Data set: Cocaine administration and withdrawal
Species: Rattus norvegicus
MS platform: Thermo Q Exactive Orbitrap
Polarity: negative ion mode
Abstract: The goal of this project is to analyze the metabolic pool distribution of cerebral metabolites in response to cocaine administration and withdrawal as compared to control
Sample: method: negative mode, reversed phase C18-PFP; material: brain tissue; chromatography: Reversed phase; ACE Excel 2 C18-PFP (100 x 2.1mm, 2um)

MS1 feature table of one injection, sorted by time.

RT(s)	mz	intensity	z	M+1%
368	895.9	8.9e3	-	-
368	322.4	6.9e3	-	-
368	981.1	6.3e3	-	-
368	836.9	6.2e3	-	-
368	183.2	5.9e3	-	-
369	718.5	3.5e4	-	-
369	738.5	3.2e4	-	-
369	904.4	2.4e4	-	-
369	819.5	2.3e4	-	-
369	632.9	2.3e4	-	-
369	728.7	1.7e4	-	-
369	680.9	1.6e4	-	-
369	977.7	1.4e4	-	-
369	957.6	1.3e4	-	-
369	393.2	1.2e4	-	-
369	845.2	1.1e4	-	-
369	370.7	8.9e3	-	-
369	703.6	8.1e3	-	-
369	967.3	7.6e3	-	-
369	850.2	7.1e3	-	-
369	557.8	7.0e3	-	-
369	639.5	6.9e3	-	-
369	607.6	6.0e3	-	-
369	305.4	2.8e4	1	29
369	633.1	2.0e4	-	-
369	809.2	2.0e4	-	-
369	619.9	1.9e4	-	-
369	648.8	1.5e4	-	-
369	989.5	1.1e4	-	-
369	888.0	1.1e4	-	-
369	859.6	9.6e3	-	-
369	895.6	9.0e3	-	-
369	973.1	8.8e3	-	-
369	705.0	6.4e3	-	-
369	781.6	6.3e3	-	-
369	609.5	5.8e3	-	-
370	793.3	2.2e4	-	-
370	917.6	1.4e4	-	-
370	392.5	1.4e4	-	-
370	685.5	1.1e4	-	-
370	758.4	8.6e3	-	-
370	913.1	7.2e3	-	-
370	753.4	6.9e3	-	-
370	770.4	6.9e3	-	-
370	900.8	5.9e3	-	-
370	822.2	2.5e4	1	58
370	722.6	1.7e4	1	62
370	884.1	1.7e4	-	-
370	712.0	1.4e4	-	-
370	914.0	1.3e4	-	-
370	828.1	1.1e4	-	-
370	848.5	9.4e3	-	-
370	898.1	9.1e3	-	-
370	911.0	9.0e3	-	-
370	847.4	8.5e3	-	-
370	922.1	7.6e3	-	-
370	853.3	6.9e3	-	-
370	788.3	6.5e3	-	-
370	751.7	6.3e3	1	77
370	701.2	6.2e3	-	-
370	773.5	1.9e4	-	-
370	739.5	1.7e4	-	-
370	583.5	1.4e4	-	-
370	861.7	1.3e4	-	-
370	685.9	1.1e4	-	-
370	836.4	9.2e3	-	-
370	754.4	8.5e3	-	-
370	977.0	7.8e3	-	-
370	881.6	7.7e3	-	-
370	748.5	7.6e3	-	-
370	944.5	7.2e3	-	-
370	727.8	7.2e3	-	-
370	974.0	7.2e3	-	-
370	627.6	6.0e3	-	-
371	687.6	3.3e4	-	-
371	889.9	3.2e4	-	-
371	658.4	2.0e4	-	-
371	791.6	1.6e4	-	-
371	699.7	1.4e4	-	-
371	844.2	1.3e4	-	-
371	672.0	1.2e4	-	-
371	880.1	1.2e4	-	-
371	725.6	1.1e4	-	-
371	979.5	1.0e4	-	-
371	998.5	9.2e3	-	-
371	680.0	8.8e3	-	-
371	708.7	6.8e3	-	-
371	596.4	5.8e3	-	-
371	863.4	3.1e4	-	-
371	885.6	2.8e4	-	-
371	425.3	1.6e4	1	32
371	698.5	1.5e4	-	-
371	955.6	1.5e4	-	-
371	930.0	1.3e4	-	-
371	918.7	1.3e4	-	-
371	839.6	1.0e4	-	-
371	381.4	8.5e3	-	-
371	442.4	8.5e3	-	-
371	993.4	6.3e3	-	-
372	810.7	3.3e4	1	44
372	914.8	1.9e4	-	-
372	808.3	1.7e4	-	-
372	481.4	1.7e4	1	47
372	902.8	1.7e4	-	-
372	647.7	1.4e4	-	-
372	846.1	1.3e4	-	-
372	958.0	1.0e4	-	-
372	683.6	9.6e3	-	-
372	894.2	5.9e3	-	-
372	915.9	3.3e4	-	-
372	719.6	2.5e4	1	70
372	966.2	1.5e4	-	-
372	870.3	1.4e4	-	-
372	926.6	1.2e4	-	-
372	817.8	1.2e4	-	-
372	814.8	1.0e4	-	-
372	673.7	1.0e4	-	-
372	766.3	9.8e3	-	-
372	803.7	8.3e3	-	-
372	797.4	7.8e3	-	-
372	578.5	7.3e3	-	-
372	938.2	6.0e3	-	-
372	626.8	5.9e3	-	-
373	871.5	2.8e4	-	-
373	792.3	2.7e4	-	-
373	815.7	1.5e4	-	-
373	931.9	1.4e4	-	-
373	834.6	1.2e4	-	-
373	962.0	1.2e4	1	71
373	686.9	1.1e4	-	-
373	356.0	1.0e4	-	-
373	933.5	9.2e3	-	-
373	606.7	8.4e3	-	-
373	847.7	7.8e3	-	-
373	745.8	6.7e3	1	44
373	635.6	6.2e3	-	-
373	786.2	5.9e3	-	-
373	630.7	5.8e3	-	-
373	720.7	2.3e4	1	61
373	889.5	2.1e4	-	-
373	843.1	1.6e4	-	-
373	884.5	1.6e4	-	-
373	878.7	1.5e4	-	-
373	888.6	1.5e4	-	-
373	942.7	1.3e4	1	66
373	854.6	1.3e4	-	-
373	919.3	1.2e4	-	-
373	812.4	1.1e4	-	-
373	897.3	1.1e4	-	-
373	911.7	1.1e4	-	-
373	670.0	9.5e3	-	-
373	893.6	8.5e3	-	-
373	936.8	8.3e3	-	-
373	584.0	8.2e3	-	-
373	372.8	7.8e3	-	-
373	852.4	7.2e3	-	-
373	700.4	6.9e3	-	-
373	744.6	6.8e3	-	-
373	923.7	6.6e3	-	-
373	900.2	6.6e3	-	-
373	770.7	6.3e3	-	-
373	995.1	6.2e3	-	-
373	781.5	6.1e3	-	-
373	582.7	5.8e3	-	-
373	899.5	5.8e3	-	-
374	903.6	2.7e4	-	-
374	940.0	1.9e4	1	67
374	868.1	1.7e4	-	-
374	887.0	1.6e4	-	-
374	636.6	1.5e4	-	-
374	861.2	1.3e4	-	-
374	827.7	1.2e4	1	53
374	990.9	1.1e4	-	-
374	952.3	1.0e4	-	-
374	950.2	9.7e3	-	-
374	669.0	9.2e3	-	-
374	798.2	8.5e3	-	-
374	609.0	8.4e3	-	-
374	786.9	6.5e3	-	-
374	550.7	6.2e3	-	-
374	817.2	5.9e3	-	-
374	854.2	2.0e4	-	-
374	972.2	1.4e4	1	71
374	995.9	1.3e4	1	60
374	955.0	1.3e4	-	-
374	884.0	1.2e4	-	-
374	653.6	1.1e4	-	-
374	862.8	1.0e4	-	-
374	993.1	1.0e4	-	-
374	680.5	8.8e3	-	-
374	868.6	8.5e3	-	-
374	796.3	7.8e3	-	-
374	816.6	7.0e3	-	-
374	950.7	1.5e4	1	53
374	955.9	1.4e4	-	-
374	937.8	1.4e4	1	82
374	339.4	1.4e4	-	-
374	940.5	1.4e4	-	-
374	879.0	1.2e4	-	-
374	883.2	1.1e4	-	-
